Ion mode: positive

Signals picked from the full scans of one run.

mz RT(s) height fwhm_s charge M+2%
762.078 250 8.5e3 3 - -
635.217 250 7.7e3 2 3 -
641.224 250 7.5e3 2 - -
538.045 250 6.7e3 2 - -
762.669 250 2.1e4 3 1 -
958.594 250 2.0e4 3 - -
958.341 250 2.0e4 3 2 -
762.467 250 1.9e4 2 1 -
638.075 250 1.8e4 3 - -
644.741 250 1.6e4 3 2 -
959.582 250 1.5e4 2 2 -
637.403 250 1.5e4 3 - -
770.682 250 1.5e4 2 1 -
556.062 250 1.5e4 3 1 -
645.408 250 1.4e4 2 - -
549.918 250 1.3e4 3 - -
556.206 250 1.3e4 2 - -
947.089 250 1.1e4 2 1 96
970.586 250 1.1e4 3 2 -
550.624 250 1.1e4 2 - -
555.927 250 1.1e4 2 - -
635.390 250 1.0e4 3 3 -
556.911 250 1.0e4 2 - -
556.348 250 1.0e4 2 - -
555.500 250 9.1e3 2 - -
632.717 250 8.6e3 2 - -
550.482 250 8.6e3 2 - -
553.772 250 8.2e3 2 - -
779.881 250 7.9e3 2 - -
556.630 250 7.8e3 2 - -
648.724 250 7.7e3 2 - -
643.231 250 6.7e3 2 2 -
770.482 251 2.0e4 3 - -
770.283 251 1.9e4 3 - -
779.288 251 1.7e4 3 - -
771.475 251 1.6e4 3 - -
969.346 251 1.6e4 3 2 -
771.271 251 1.5e4 3 1 -
562.496 251 1.4e4 3 - -
642.239 251 1.3e4 1 - -
556.771 251 1.3e4 2 - -
779.490 251 1.3e4 2 - -
771.077 251 1.1e4 2 - -
642.075 251 1.1e4 2 - -
563.061 251 1.1e4 2 - -
563.205 251 1.1e4 2 - -
561.645 251 1.0e4 2 - -
780.479 251 9.9e3 2 - -
958.090 251 9.8e3 2 1 106
650.231 251 9.7e3 2 - -
656.739 251 9.7e3 2 - -
770.080 251 9.3e3 2 - -
778.885 251 8.9e3 2 - -
562.780 251 8.4e3 2 - -
559.918 251 8.0e3 2 - -
969.097 251 7.8e3 2 - -
649.404 251 7.6e3 2 3 -
770.884 251 7.3e3 2 - -
657.735 251 7.0e3 2 - -
562.916 251 6.7e3 2 - -
552.922 251 6.3e3 1 - -
660.407 251 2.0e4 3 3 -
969.600 251 1.8e4 3 1 -
779.087 251 1.6e4 3 - -
980.606 251 1.5e4 2 - -
788.092 251 1.5e4 3 - -
562.353 251 1.4e4 2 1 -
980.355 251 1.4e4 3 2 -
780.079 251 1.4e4 3 - -
568.931 251 1.4e4 2 - -
652.744 251 1.4e4 3 3 -
568.083 251 1.4e4 3 - -
652.082 251 1.3e4 3 - -
567.935 251 1.2e4 2 - -
789.085 251 1.2e4 2 - -
660.086 251 1.2e4 2 - -
788.886 251 1.1e4 2 - -
981.596 251 1.1e4 2 2 -
562.638 251 1.1e4 3 - -
653.573 251 1.0e4 2 3 -
649.581 251 1.0e4 2 - -
561.932 251 9.5e3 2 - -
660.912 251 9.2e3 2 - -
569.635 251 9.1e3 2 - -
656.906 251 8.3e3 3 - -
569.207 251 7.5e3 2 - -
569.073 251 7.5e3 1 - -
555.641 251 7.4e3 2 - -
981.109 251 7.1e3 2 - -
980.101 251 7.0e3 2 - -
571.784 251 6.8e3 2 - -
571.933 251 6.7e3 2 - -
781.072 251 6.6e3 2 - -
257.975 251 6.5e3 4 - -
659.754 251 2.1e4 3 - -
667.747 251 1.9e4 3 3 -
666.922 251 1.7e4 2 3 -
568.785 251 1.6e4 3 - -
574.933 251 1.5e4 2 - -
568.639 251 1.5e4 3 - -
787.890 251 1.3e4 2 - -
575.082 251 1.3e4 3 - -
575.785 251 1.3e4 2 - -
796.899 251 1.2e4 2 - -
661.237 251 1.2e4 3 3 -
780.276 251 1.2e4 2 - -
991.608 251 1.2e4 2 1 -
569.352 251 1.2e4 2 - -
788.294 251 1.2e4 3 - -
575.217 251 1.1e4 2 - -
797.888 251 1.0e4 2 - -
574.224 251 1.0e4 2 - -
805.506 251 1.0e4 3 - -
796.699 251 1.0e4 2 - -
991.360 251 1.0e4 3 2 -
580.657 251 9.9e3 2 - -
797.688 251 9.7e3 2 - -
574.366 251 9.6e3 2 - -
580.511 251 9.2e3 3 - -
666.753 251 9.0e3 2 3 -
992.847 251 8.6e3 2 - -
568.501 251 8.6e3 2 - -
581.790 251 8.0e3 2 - -
664.248 251 7.4e3 2 - -
798.091 251 7.4e3 2 - -
789.285 251 7.4e3 2 - -
797.490 251 7.2e3 3 - -
566.212 251 7.0e3 1 - -
568.228 251 6.8e3 2 - -
993.103 251 6.5e3 2 - -
567.789 251 6.3e3 1 - -
580.943 251 6.2e3 2 - -
566.350 251 5.9e3 1 - -
797.302 251 5.6e3 2 - -
798.679 251 5.6e3 3 - -
796.497 251 5.4e3 2 - -
992.115 251 5.2e3 2 - -
574.081 251 4.9e3 2 - -
568.363 251 4.7e3 2 - -
675.084 252 1.3e4 2 3 -
581.364 252 1.2e4 2 - -
805.705 252 1.1e4 2 - -
581.219 252 1.1e4 2 1 -
574.785 252 1.0e4 2 - -
575.639 252 9.9e3 2 - -
587.797 252 9.9e3 2 - -
586.946 252 9.7e3 2 - -
674.923 252 8.7e3 2 3 -
580.799 252 8.6e3 2 - -
806.495 252 8.3e3 2 - -
582.075 252 8.1e3 2 - -
581.086 252 7.6e3 2 - -
587.367 252 7.4e3 3 - -
587.093 252 7.3e3 2 - -
805.903 252 7.3e3 2 - -
815.298 252 6.9e3 2 - -
574.511 252 6.9e3 3 - -
814.310 252 6.7e3 2 - -
674.097 252 6.6e3 2 - -
675.912 252 6.3e3 2 3 -
575.924 252 6.2e3 2 - -
587.941 252 6.0e3 2 - -
578.785 252 6.0e3 2 - -
588.222 252 5.9e3 2 - -
678.755 252 5.2e3 2 - -
806.107 252 4.8e3 2 - -
674.262 252 1.2e4 2 3 -
681.766 252 1.1e4 2 3 -
587.651 252 1.1e4 2 - -
681.598 252 1.1e4 2 3 -
587.511 252 1.0e4 2 - -
581.931 252 9.6e3 2 - -
682.755 252 9.2e3 2 2 -
806.693 252 9.0e3 2 - -
586.802 252 8.7e3 3 - -
682.255 252 8.7e3 2 3 -
594.088 252 7.7e3 2 - -
814.509 252 7.0e3 2 - -
815.501 252 6.8e3 3 - -
588.362 252 6.3e3 2 - -
594.510 252 6.1e3 2 - -
593.661 252 5.5e3 2 - -
690.757 252 5.4e3 2 - -
823.316 252 5.3e3 2 - -
588.076 252 4.9e3 2 - -
824.301 252 4.9e3 3 - -
683.087 252 4.8e3 2 3 -
824.504 252 4.1e3 2 - -
584.939 252 3.7e3 1 - -
593.944 252 1.1e4 3 - -
593.801 252 1.0e4 2 - -
593.096 252 8.0e3 2 - -
689.760 252 7.5e3 2 3 -
697.267 252 6.9e3 2 - -
696.439 252 6.9e3 2 2 -
606.665 252 6.7e3 2 - -
594.655 252 6.7e3 2 - -
688.933 252 6.6e3 2 3 -
593.235 252 6.6e3 2 - -
600.377 252 6.4e3 2 - -
599.528 252 5.6e3 2 - -
696.277 252 5.0e3 3 3 -
824.105 252 4.8e3 2 - -
599.666 252 4.8e3 3 - -
690.589 252 4.7e3 2 - -
688.765 252 4.1e3 2 3 -
696.771 252 3.5e3 2 3 -
600.232 253 8.0e3 2 - -
600.094 253 7.3e3 2 - -
600.802 253 5.9e3 2 - -
599.950 253 5.8e3 2 - -
605.669 253 5.1e3 2 - -
600.942 253 5.1e3 2 - -
612.101 253 5.1e3 2 1 -
703.615 253 5.0e3 2 3 -
704.431 253 4.9e3 2 3 -
833.109 253 4.6e3 2 - -
599.381 253 4.5e3 3 - -
840.920 253 4.4e3 2 - -
832.119 253 4.2e3 2 - -
841.714 253 3.8e3 2 - -
705.265 253 3.7e3 2 - -
599.813 253 3.5e3 2 - -
697.930 253 3.4e3 2 - -
597.798 253 3.2e3 2 - -
833.309 253 3.2e3 1 - -
471.184 253 7.9e3 3 - -
612.810 253 6.7e3 3 - -
606.375 253 6.7e3 2 - -
605.816 253 6.3e3 2 - -
606.523 253 6.2e3 2 - -
605.958 253 5.8e3 2 - -
703.777 253 4.7e3 2 2 -
711.775 253 4.3e3 3 3 -
606.809 253 4.2e3 1 - -
607.088 253 3.8e3 2 - -
718.449 253 3.7e3 2 1 -
710.949 253 3.6e3 2 3 -
841.124 253 3.3e3 1 - -
613.661 253 3.2e3 2 - -
603.946 253 2.8e3 1 - -
619.672 253 2.8e3 2 - -
704.115 253 2.8e3 2 - -
612.667 253 5.6e3 2 - -
711.943 253 4.3e3 2 - -
618.965 253 4.3e3 2 - -
719.277 253 3.7e3 2 - -
226.182 253 3.6e3 2 - -
718.620 253 3.3e3 2 2 -
624.824 253 3.0e3 2 - -
619.809 253 3.0e3 2 - -
618.535 253 2.9e3 2 - -
249.918 254 2.7e3 4 - -
619.243 254 2.5e3 2 - -
625.251 254 2.5e3 2 - -
357.137 254 4.0e3 4 - -
631.682 254 2.6e3 1 - -
631.540 254 2.6e3 1 - -
625.535 254 2.6e3 2 - -
307.181 255 8.3e3 3 1 -
314.135 256 6.0e3 3 1 -
147.038 256 3.7e3 2 - -
356.076 256 3.1e3 3 - -
479.142 257 1.7e4 3 1 106
272.936 257 1.0e4 4 - -
290.074 257 8.2e3 4 - -
929.312 257 3.2e3 5 - -
141.958 257 6.0e3 31 - -
929.038 257 4.0e3 3 - -
282.903 258 4.6e3 10 - -
929.221 258 3.4e3 3 - -
202.217 258 6.6e3 3 - -
398.341 258 3.5e3 3 - -
262.113 259 8.2e3 2 - -
204.889 259 2.5e3 124 - -
249.918 259 2.7e3 3 - -
290.944 260 6.3e3 130 - -
202.013 261 3.7e3 102 - -
245.914 261 2.6e3 3 - -
199.188 261 7.3e3 19 - -
262.236 261 7.0e3 3 - -
274.968 261 2.9e3 2 - -
165.046 262 4.7e3 24 - -
229.139 262 2.6e3 3 - -
257.979 263 6.3e3 20 - -
216.950 263 3.7e3 131 - -
245.135 264 9.6e3 4 - -
163.074 264 4.7e3 3 - -
760.582 264 3.0e3 9 - -
215.924 264 2.8e3 3 - -
257.975 264 6.0e3 9 - -
177.953 264 3.2e3 112 - -
323.081 264 3.1e3 3 - -
244.225 264 3.0e3 3 - -
246.151 265 1.2e4 4 - -
154.990 265 3.1e3 67 - -
167.548 265 3.3e3 19 - -
216.101 265 3.5e3 2 - -
851.699 265 2.6e3 3 - -
231.907 266 6.8e3 18 - -
274.965 266 3.1e3 11 - -
210.186 266 3.4e3 3 - -
245.914 266 2.8e3 7 - -
330.198 267 3.0e3 3 - -
257.131 267 2.6e3 3 - -
760.582 268 3.7e3 41 - -
187.055 268 3.7e3 42 - -
219.896 269 4.1e3 3 - -
236.999 269 3.6e3 32 - -
282.907 269 4.7e3 4 - -
245.917 269 2.6e3 6 - -
154.005 270 3.5e3 23 - -
274.965 270 2.8e3 3 - -
318.880 271 1.0e4 1 - -
273.955 271 9.6e3 68 - -
280.098 271 7.7e3 2 - -
100.112 271 4.5e3 1 - -
361.868 271 2.5e3 10 - -
272.933 271 1.1e4 32 - -
185.022 271 6.3e3 33 - -
192.137 271 3.2e3 4 - -
353.143 272 2.7e3 4 - -
181.122 272 3.8e3 3 - -
70.012 272 3.3e3 109 - -
169.976 272 3.3e3 107 - -
171.992 273 4.5e3 100 - -
274.968 273 2.9e3 4 - -
218.974 273 2.5e3 2 - -
245.917 274 2.8e3 3 - -
557.220 274 3.1e3 3 - -
257.975 274 6.1e3 11 - -
218.977 275 2.5e3 2 - -
229.139 276 2.7e3 15 - -
259.097 276 2.8e3 3 - -
287.173 276 1.1e4 3 1 -
265.193 276 4.4e3 3 - -
245.914 276 2.6e3 2 - -
257.979 277 5.8e3 5 - -
274.965 277 2.9e3 26 - -
245.917 277 2.7e3 3 - -
367.135 278 9.5e3 3 1 -
231.907 278 6.8e3 28 - -
316.249 278 3.0e3 3 - -
186.036 278 3.0e3 141 - -
272.933 278 1.1e4 5 - -
250.177 279 1.4e4 7 1 -
282.907 279 4.8e3 2 - -
154.004 279 3.5e3 67 - -
218.151 280 5.3e3 108 - -
247.894 280 2.7e3 5 - -
301.075 280 4.2e3 40 - -
790.553 280 2.6e3 6 - -
112.978 281 1.4e4 130 - -
362.195 281 4.9e3 3 - -
282.903 281 4.8e3 2 - -
219.899 282 4.5e3 8 - -
271.188 282 9.6e3 4 1 -
225.195 283 1.5e4 3 - -
247.176 283 2.7e3 2 - -
344.213 283 4.8e3 3 1 -
272.936 283 1.1e4 6 - -
229.142 283 2.8e3 5 - -
308.125 284 7.1e3 3 - -
165.046 284 4.3e3 106 2 -
270.168 284 2.8e3 3 - -
260.169 284 2.8e3 2 - -
229.139 284 2.7e3 7 - -
603.529 285 3.0e3 3 - -
790.553 286 2.8e3 5 - -
240.965 286 2.7e3 10 - -
790.562 286 2.9e3 4 - -
260.166 287 4.1e3 3 - -
359.289 287 7.0e3 3 - -
156.041 287 5.4e3 163 - -
215.092 288 5.2e3 54 - -
249.918 289 2.9e3 35 - -
240.968 289 2.5e3 4 - -
353.157 290 3.1e3 3 - -
285.079 290 7.3e3 3 1 33
185.115 290 4.6e3 5 - -
260.925 290 3.8e3 26 - -
219.896 290 4.4e3 14 - -
256.954 291 4.5e3 148 - -
245.914 291 3.0e3 7 - -
173.929 291 2.9e3 161 - -
309.130 291 6.4e3 3 1 -
219.899 291 4.7e3 2 - -
229.142 291 2.7e3 5 - -
168.023 292 3.7e3 68 - -
365.277 292 2.7e3 3 - -
255.157 292 4.8e3 3 - -
56.966 292 2.6e3 149 - -
282.903 292 5.3e3 15 - -
257.979 293 5.9e3 12 - -
272.933 293 1.1e4 32 - -
760.575 293 3.1e3 5 - -
236.999 294 3.5e3 22 - -
350.139 294 3.1e3 4 - -
256.263 294 3.8e3 2 - -
171.137 294 3.7e3 3 - -
